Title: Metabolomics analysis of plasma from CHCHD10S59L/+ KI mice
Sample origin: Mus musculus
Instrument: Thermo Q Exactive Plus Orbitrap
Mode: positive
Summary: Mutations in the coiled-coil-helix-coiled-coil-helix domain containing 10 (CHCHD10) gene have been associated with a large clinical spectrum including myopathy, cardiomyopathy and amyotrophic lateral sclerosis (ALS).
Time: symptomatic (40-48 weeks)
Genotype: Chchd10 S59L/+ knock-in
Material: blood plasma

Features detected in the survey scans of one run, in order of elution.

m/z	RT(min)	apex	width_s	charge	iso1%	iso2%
210.161	5.00	3.7e5	2	-	-	-
104.108	5.00	3.6e5	1	-	-	-
189.087	5.00	3.4e5	2	-	-	-
330.203	5.00	3.1e5	2	-	-	-
125.071	5.00	3.1e5	2	-	-	-
141.066	5.00	3.0e5	2	-	-	-
157.098	5.00	3.0e5	1	-	-	-
112.076	5.01	6.0e5	6	-	-	-
70.066	5.01	5.7e5	60	-	-	-
195.123	5.01	4.1e5	167	-	-	-
216.069	5.02	3.8e5	6	1	13	-
140.082	5.02	7.7e5	3	-	-	-
72.082	5.03	5.9e5	5	-	-	-
342.141	5.05	1.5e6	1	1	11	-
140.082	5.05	7.7e5	4	-	-	-
364.122	5.05	3.3e5	1	-	-	-
209.096	5.05	3.2e5	5	-	-	-
114.092	5.06	6.0e5	53	-	-	-
170.118	5.10	1.6e6	1	-	-	-
188.129	5.10	4.5e5	1	-	-	-
143.082	5.10	4.5e5	1	-	-	-
113.072	5.10	4.1e5	1	-	-	-
104.108	5.10	3.4e5	1	-	-	-
233.187	5.10	3.3e5	2	-	-	-
159.158	5.12	1.1e6	7	-	-	-
439.343	5.12	3.9e5	13	1	34	-
242.176	5.13	2.9e5	6	1	14	-
699.374	5.13	5.0e5	13	1	32	10
396.312	5.14	5.3e5	6	1	24	-
321.128	5.14	1.2e6	20	-	-	-
182.986	5.14	1.2e6	75	-	-	-
141.959	5.15	5.1e5	76	-	-	-
289.101	5.16	3.0e5	7	1	20	-
112.076	5.20	5.8e5	11	-	-	-
170.118	5.20	1.6e6	1	1	9	-
111.056	5.20	1.5e6	17	1	6	-
143.082	5.20	1.1e6	1	-	-	-
114.067	5.20	9.8e5	5	-	-	-
173.093	5.20	9.6e5	1	-	-	-
171.077	5.20	8.3e5	1	-	-	-
203.103	5.20	6.7e5	1	-	-	-
188.129	5.20	6.7e5	3	-	-	-
125.071	5.20	6.7e5	3	-	-	-
61.041	5.20	6.6e5	4	-	-	-
231.098	5.20	5.7e5	1	-	-	-
113.072	5.20	5.5e5	2	-	-	-
330.203	5.20	4.8e5	1	-	-	-
81.046	5.20	4.6e5	2	-	-	-
141.066	5.20	4.2e5	2	-	-	-
201.087	5.20	4.2e5	1	-	-	-
104.108	5.20	4.2e5	2	-	-	-
97.040	5.20	3.8e5	4	-	-	-
159.077	5.20	3.6e5	2	-	-	-
95.061	5.20	3.3e5	2	-	-	-
219.098	5.20	3.3e5	2	-	-	-
129.066	5.20	3.1e5	2	-	-	-
325.249	5.21	1.3e6	3	-	-	-
189.087	5.21	9.0e5	2	-	-	-
319.151	5.21	5.2e5	3	-	-	-
296.259	5.21	5.2e5	2	-	-	-
180.087	5.21	4.8e5	2	-	-	-
153.066	5.21	4.7e5	2	-	-	-
59.061	5.21	3.6e5	62	-	-	-
142.123	5.21	3.4e5	4	-	-	-
185.093	5.21	3.2e5	1	-	-	-
342.141	5.23	2.0e6	3	-	-	-
564.361	5.23	4.3e5	7	-	-	-
305.135	5.24	1.1e6	1	-	-	-
530.349	5.24	4.3e5	2	-	-	-
61.041	5.25	6.5e5	5	-	-	-
193.163	5.27	9.2e5	6	1	7	-
174.149	5.27	5.1e5	6	-	-	-
143.082	5.29	5.3e5	1	-	-	-
173.093	5.29	4.2e5	1	-	-	-
305.135	5.29	3.8e5	1	-	-	-
171.077	5.29	3.0e5	1	-	-	-
170.118	5.31	8.2e5	3	-	-	-
189.087	5.31	4.2e5	3	-	-	-
296.259	5.31	4.2e5	2	-	-	-
102.128	5.32	1.5e6	7	1	7	-
530.349	5.32	4.5e5	2	-	-	-
203.103	5.32	3.4e5	2	-	-	-
116.082	5.32	3.4e5	6	-	-	-
275.143	5.35	5.9e5	17	-	-	-
346.223	5.35	5.0e5	6	1	19	-
305.135	5.35	3.8e5	1	-	-	-
189.087	5.35	3.6e5	2	-	-	-
478.239	5.36	3.3e5	6	-	-	-
368.281	5.37	4.5e5	6	1	20	-
196.108	5.38	4.5e5	9	-	-	-
297.182	5.39	7.1e5	5	-	-	-
325.249	5.39	1.4e6	1	1	18	-
296.259	5.39	6.3e5	2	-	-	-
61.041	5.39	6.0e5	34	-	-	-
530.349	5.39	4.2e5	2	-	-	-
142.123	5.39	3.1e5	2	-	-	-
311.234	5.39	3.1e5	2	-	-	-
330.203	5.39	2.9e5	2	-	-	-
124.113	5.39	2.9e5	1	-	-	-
189.087	5.40	3.6e5	2	-	-	-
146.093	5.41	1.7e6	5	1	8	-
170.118	5.41	1.5e6	2	1	10	-
143.082	5.41	9.3e5	2	-	-	-
113.072	5.41	6.4e5	2	-	-	-
173.093	5.41	6.0e5	2	-	-	-
188.129	5.41	5.8e5	2	-	-	-
81.046	5.41	4.7e5	6	-	-	-
231.098	5.41	4.5e5	2	-	-	-
171.077	5.41	4.1e5	2	-	-	-
203.103	5.41	4.1e5	2	-	-	-
97.040	5.41	4.1e5	2	-	-	-
305.135	5.41	3.7e5	2	-	-	-
201.087	5.41	3.4e5	2	-	-	-
95.061	5.41	3.2e5	2	-	-	-
233.187	5.41	3.0e5	2	-	-	-
129.066	5.41	2.9e5	2	-	-	-
112.076	5.44	5.7e5	13	-	-	-
325.250	5.44	1.3e6	1	1	19	-
125.071	5.44	7.7e5	1	-	-	-
143.082	5.44	6.6e5	1	-	-	-
296.259	5.44	6.6e5	1	-	-	-
530.349	5.44	5.0e5	1	-	-	-
173.093	5.44	4.5e5	1	-	-	-
120.102	5.44	3.9e5	167	-	-	-
231.098	5.44	3.9e5	1	-	-	-
210.161	5.44	3.9e5	1	-	-	-
203.103	5.44	3.6e5	1	-	-	-
171.077	5.44	3.5e5	1	-	-	-
330.203	5.44	3.5e5	1	-	-	-
305.135	5.44	3.2e5	2	-	-	-
153.066	5.44	3.2e5	2	-	-	-
157.098	5.44	2.9e5	1	-	-	-
359.190	5.45	6.1e5	5	1	24	32
86.061	5.45	6.1e5	56	-	-	-
134.118	5.48	1.2e6	7	1	8	-
325.249	5.49	1.2e6	1	1	19	-
296.259	5.49	8.2e5	1	1	17	-
143.082	5.49	8.2e5	1	-	-	-
125.071	5.49	7.4e5	1	-	-	-
113.072	5.49	5.2e5	1	-	-	-
173.093	5.49	4.9e5	1	-	-	-
188.129	5.49	3.9e5	1	-	-	-
231.098	5.49	3.7e5	1	-	-	-
530.349	5.49	3.7e5	1	-	-	-
171.077	5.49	3.5e5	1	-	-	-
341.317	5.49	3.3e5	1	-	-	-
157.098	5.49	3.1e5	1	-	-	-
201.087	5.49	3.1e5	2	-	-	-
95.061	5.49	2.9e5	1	-	-	-
311.234	5.49	2.9e5	1	-	-	-
143.082	5.52	9.5e5	1	-	-	-
189.087	5.52	5.1e5	1	-	-	-
192.124	5.52	3.2e5	6	-	-	-
231.098	5.52	3.4e5	3	-	-	-
173.093	5.53	5.0e5	3	-	-	-
171.077	5.54	3.9e5	3	-	-	-
170.118	5.55	1.2e6	2	-	-	-
113.072	5.55	5.4e5	2	-	-	-
203.103	5.55	3.8e5	2	-	-	-
321.218	5.56	3.3e5	7	1	19	-
192.160	5.57	5.1e5	7	-	-	-
112.076	5.58	6.0e5	8	-	-	-
86.097	5.60	5.8e5	7	-	-	-
115.124	5.60	3.4e5	94	-	-	-
170.118	5.61	1.6e6	1	-	-	-
111.056	5.61	1.1e6	1	-	-	-
125.071	5.61	1.1e6	1	-	-	-
143.082	5.61	1.0e6	1	-	-	-
296.259	5.61	9.5e5	1	-	-	-
104.108	5.61	6.7e5	1	-	-	-
97.040	5.61	6.5e5	1	-	-	-
113.072	5.61	6.3e5	1	-	-	-
188.129	5.61	6.0e5	1	-	-	-
311.234	5.61	5.9e5	1	-	-	-
171.077	5.61	5.7e5	1	-	-	-
254.095	5.61	5.6e5	1	-	-	-
95.061	5.61	5.4e5	1	-	-	-
173.093	5.61	5.3e5	1	-	-	-
124.113	5.61	5.1e5	1	-	-	-
196.145	5.61	4.8e5	1	-	-	-
530.349	5.61	4.7e5	1	-	-	-
231.098	5.61	4.6e5	1	-	-	-
153.066	5.61	4.4e5	1	-	-	-
203.103	5.61	4.4e5	1	-	-	-
370.307	5.61	4.4e5	1	-	-	-
142.123	5.61	4.4e5	1	-	-	-
233.187	5.61	4.1e5	2	-	-	-
201.087	5.61	4.0e5	2	-	-	-
302.197	5.61	4.0e5	1	-	-	-
157.098	5.61	3.8e5	1	-	-	-
305.135	5.61	3.6e5	1	-	-	-
341.317	5.61	3.6e5	2	-	-	-
330.203	5.61	3.5e5	2	-	-	-
97.077	5.61	3.3e5	1	-	-	-
341.244	5.61	3.3e5	4	1	18	-
185.093	5.61	3.1e5	1	-	-	-
344.281	5.62	1.1e6	5	1	22	-
342.265	5.62	3.2e5	9	1	22	-
74.061	5.63	9.2e5	13	1	4	-
170.118	5.64	1.7e6	1	-	-	-
143.082	5.64	1.3e6	1	-	-	-
325.250	5.64	9.7e5	2	-	-	-
113.071	5.64	7.8e5	1	-	-	-
173.093	5.64	5.9e5	1	-	-	-
81.046	5.64	5.7e5	1	-	-	-
104.108	5.64	5.4e5	1	-	-	-
97.040	5.64	5.2e5	1	-	-	-
188.129	5.64	5.2e5	1	-	-	-
171.077	5.64	4.6e5	1	-	-	-
189.087	5.64	3.9e5	1	-	-	-
231.098	5.64	3.9e5	1	-	-	-
95.061	5.64	3.8e5	1	-	-	-
129.066	5.64	3.3e5	1	-	-	-
201.087	5.64	3.2e5	1	-	-	-
99.056	5.64	3.2e5	1	-	-	-
157.098	5.64	3.1e5	1	-	-	-
159.077	5.64	3.0e5	1	-	-	-
167.093	5.66	1.5e6	4	1	8	-
440.339	5.67	3.3e5	11	1	29	-
173.093	5.72	4.2e5	1	-	-	-
187.181	5.73	4.4e5	4	-	-	-
559.333	5.74	4.6e5	3	-	-	-
494.813	5.75	6.1e5	1	1	15	-
471.797	5.75	4.0e5	2	-	-	-
342.140	5.75	1.1e6	2	1	12	-
143.082	5.76	1.6e6	1	-	-	-
144.983	5.76	1.6e6	5	1	4	44
325.249	5.76	1.1e6	1	1	17	-
111.056	5.76	1.0e6	1	-	-	-
170.118	5.76	1.0e6	1	-	-	-
125.071	5.76	9.8e5	1	-	-	-
173.093	5.76	8.4e5	1	-	-	-
113.071	5.76	8.0e5	1	-	-	-
114.067	5.76	6.9e5	19	-	-	-
81.046	5.76	6.1e5	1	-	-	-
171.077	5.76	6.1e5	1	-	-	-
189.087	5.76	6.0e5	2	-	-	-
296.259	5.76	6.0e5	1	-	-	-
104.108	5.76	5.6e5	1	-	-	-
231.098	5.76	5.0e5	2	-	-	-
95.061	5.76	5.0e5	1	-	-	-
157.098	5.76	4.9e5	1	-	-	-
210.161	5.76	4.8e5	1	-	-	-
97.040	5.76	4.7e5	2	-	-	-
203.103	5.76	4.3e5	2	-	-	-
159.077	5.76	4.2e5	1	-	-	-
141.066	5.76	4.1e5	1	-	-	-
129.066	5.76	4.0e5	1	-	-	-
201.087	5.76	3.9e5	2	-	-	-
99.056	5.76	3.6e5	1	-	-	-
188.128	5.76	3.6e5	1	-	-	-
217.082	5.76	3.5e5	2	-	-	-
153.066	5.76	3.4e5	2	-	-	-
254.095	5.76	3.3e5	2	-	-	-
185.093	5.76	3.2e5	1	-	-	-
142.123	5.76	3.0e5	1	-	-	-
287.234	5.77	5.7e5	5	1	21	-
116.108	5.78	4.9e5	8	-	-	-
112.076	5.80	6.5e5	16	-	-	-
389.200	5.81	4.5e5	4	1	26	34
131.090	5.83	5.9e5	176	-	-	-
608.387	5.85	3.5e5	4	1	31	-
681.498	5.87	4.4e5	3	2	74	-
456.333	5.87	4.6e5	4	1	26	-
114.092	5.88	5.4e5	2	-	-	-
173.093	5.89	3.3e5	1	-	-	-
471.797	5.89	3.2e5	1	-	-	-
577.413	5.90	6.4e5	3	1	43	-
61.041	5.91	5.7e5	7	-	-	-
143.073	5.91	3.9e5	4	-	-	-
170.060	5.92	9.8e5	4	1	15	-
143.082	5.92	9.2e5	1	-	-	-
173.093	5.92	5.8e5	1	-	-	-
111.056	5.92	4.7e5	3	-	-	-
158.118	5.92	4.6e5	6	1	10	-
231.098	5.92	4.3e5	2	-	-	-
189.087	5.92	4.3e5	4	-	-	-
203.103	5.92	4.1e5	1	-	-	-
494.813	5.92	3.5e5	2	-	-	-
171.077	5.92	3.4e5	1	-	-	-
142.065	5.92	2.9e5	4	-	-	-
132.081	5.92	1.4e6	4	1	9	-
342.141	5.92	1.1e6	6	-	-	-
226.144	5.92	7.1e5	12	-	-	-
157.076	5.92	5.5e5	5	-	-	-
191.107	5.92	4.8e5	13	1	13	-
366.276	5.92	4.0e5	4	-	-	-
117.058	5.92	3.6e5	4	-	-	-
305.023	5.92	3.3e5	5	-	-	-
130.066	5.93	1.1e6	4	1	10	-
231.171	5.93	2.9e5	3	-	-	-
136.076	5.94	3.3e5	5	-	-	-
209.093	5.94	1.6e6	4	1	11	-
192.066	5.94	7.0e5	3	1	13	-
86.061	5.94	6.4e5	10	-	-	-
145.076	5.94	3.1e5	5	-	-	-
323.234	5.95	1.2e6	2	1	21	-
112.076	5.95	5.8e5	9	1	9	-
114.092	5.95	5.4e5	20	-	-	-
227.080	5.95	8.9e5	2	-	-	-
186.161	5.95	3.8e5	3	-	-	-
362.243	5.96	9.6e5	1	1	17	-
316.249	5.96	6.0e5	4	-	-	-
249.062	5.96	2.2e6	3	1	12	-
72.082	5.97	1.1e6	44	-	-	-
385.037	5.97	5.2e5	3	1	16	-
143.082	5.97	6.9e5	1	-	-	-
113.072	5.97	4.6e5	1	-	-	-
97.040	5.97	3.6e5	2	-	-	-
283.112	5.97	3.2e5	3	-	-	-
230.064	5.99	1.2e6	1	-	-	-
211.069	5.99	5.5e5	2	-	-	-
347.232	5.99	4.8e5	1	1	23	-
116.108	5.99	4.3e5	2	1	9	-
104.108	5.99	3.9e5	2	-	-	-
210.111	5.99	3.3e5	1	-	-	-
248.126	6.00	1.7e6	5	1	15	-
173.079	6.01	5.8e5	6	1	8	-
282.230	6.01	4.3e5	3	1	16	-
215.126	6.02	3.1e5	6	-	-	-
191.082	6.03	5.3e5	3	-	-	-
86.061	6.03	4.9e5	3	-	-	-
80.949	6.04	1.3e6	1	-	-	-
90.986	6.04	4.3e5	2	-	-	-
200.053	6.04	3.3e5	1	-	-	-
128.071	6.05	1.5e6	1	-	-	-
805.350	6.06	7.8e5	6	-	-	-
61.041	6.06	5.0e5	8	-	-	-
228.085	6.06	4.8e5	9	-	-	-
128.071	6.07	1.4e6	1	-	-	-
199.991	6.07	3.5e5	7	-	-	-
170.079	6.07	1.3e6	9	1	11	-
736.860	6.08	1.9e6	6	1	16	-
499.906	6.08	2.2e6	7	-	-	-
567.894	6.08	2.0e6	8	-	-	-
771.857	6.08	1.5e6	6	1	41	-
432.919	6.08	1.4e6	7	-	-	-
737.362	6.08	4.4e5	7	2	68	-
703.367	6.08	3.3e5	5	-	-	-
128.071	6.09	1.3e6	2	-	-	-
132.004	6.09	1.2e6	9	-	-	-
556.861	6.09	8.6e5	1	-	-	-
624.849	6.09	7.2e5	3	-	-	-
692.837	6.09	6.4e5	1	-	-	-
760.825	6.09	5.8e5	5	-	-	-
422.883	6.09	5.0e5	1	-	-	-
417.881	6.09	3.5e5	3	-	-	-
828.813	6.09	3.4e5	5	-	-	-
626.847	6.09	3.3e5	3	-	-	-
568.895	6.10	9.3e5	7	-	-	-
364.122	6.10	7.8e5	9	-	-	-
704.870	6.10	7.2e5	7	-	-	-
839.344	6.10	3.8e5	4	-	-	-
156.063	6.10	3.0e5	9	-	-	-
364.932	6.10	9.0e5	7	-	-	-
771.356	6.10	6.3e5	6	-	-	-
160.969	6.10	6.3e5	7	-	-	-
86.061	6.10	4.7e5	2	-	-	-
668.872	6.11	6.6e5	6	-	-	-
805.850	6.11	3.9e5	6	-	-	-
500.907	6.11	8.0e5	8	-	-	-
558.859	6.11	4.1e5	2	-	-	-
92.982	6.11	3.8e5	8	-	-	-
90.968	6.12	4.9e5	6	-	-	-
226.861	6.12	3.7e5	4	-	-	-
90.986	6.13	2.9e5	4	-	-	-
61.041	6.14	5.1e5	2	-	-	-
80.949	6.16	1.8e6	2	-	-	-
420.886	6.16	1.7e6	3	-	-	-
230.064	6.16	1.6e6	3	1	10	-
218.920	6.16	1.4e6	2	-	-	-
352.899	6.16	1.2e6	2	-	-	-
488.874	6.16	1.2e6	4	-	-	-
281.905	6.16	8.8e5	6	-	-	-
302.197	6.16	8.6e5	6	-	-	-
347.231	6.16	7.8e5	1	1	12	-
211.069	6.16	7.7e5	9	1	11	-
210.111	6.16	7.3e5	1	-	-	-
104.108	6.16	5.8e5	1	-	-	-
82.946	6.16	5.6e5	5	-	-	-
202.069	6.16	3.8e5	7	-	-	-
490.871	6.16	3.6e5	2	-	-	-
354.896	6.16	3.5e5	7	-	-	-
261.132	6.16	3.2e5	15	-	-	-
645.301	6.16	4.1e5	2	1	25	-
601.337	6.16	2.9e5	5	1	33	-
623.319	6.16	5.3e5	3	1	29	-
583.326	6.16	4.7e5	5	1	34	-
319.151	6.17	5.7e5	7	-	-	-
86.061	6.17	4.8e5	6	-	-	-
146.981	6.19	4.4e5	1	-	-	-
304.895	6.19	3.8e5	7	-	-	-
194.115	6.19	2.9e5	8	-	-	-
144.983	6.19	1.0e6	1	-	-	-
167.093	6.20	3.2e5	6	-	-	-
173.056	6.22	3.4e5	2	-	-	-
270.065	6.23	5.2e5	5	1	11	-
310.058	6.23	2.9e5	5	-	-	-
288.038	6.24	4.3e5	3	-	-	-
310.020	6.24	3.6e5	2	-	-	-
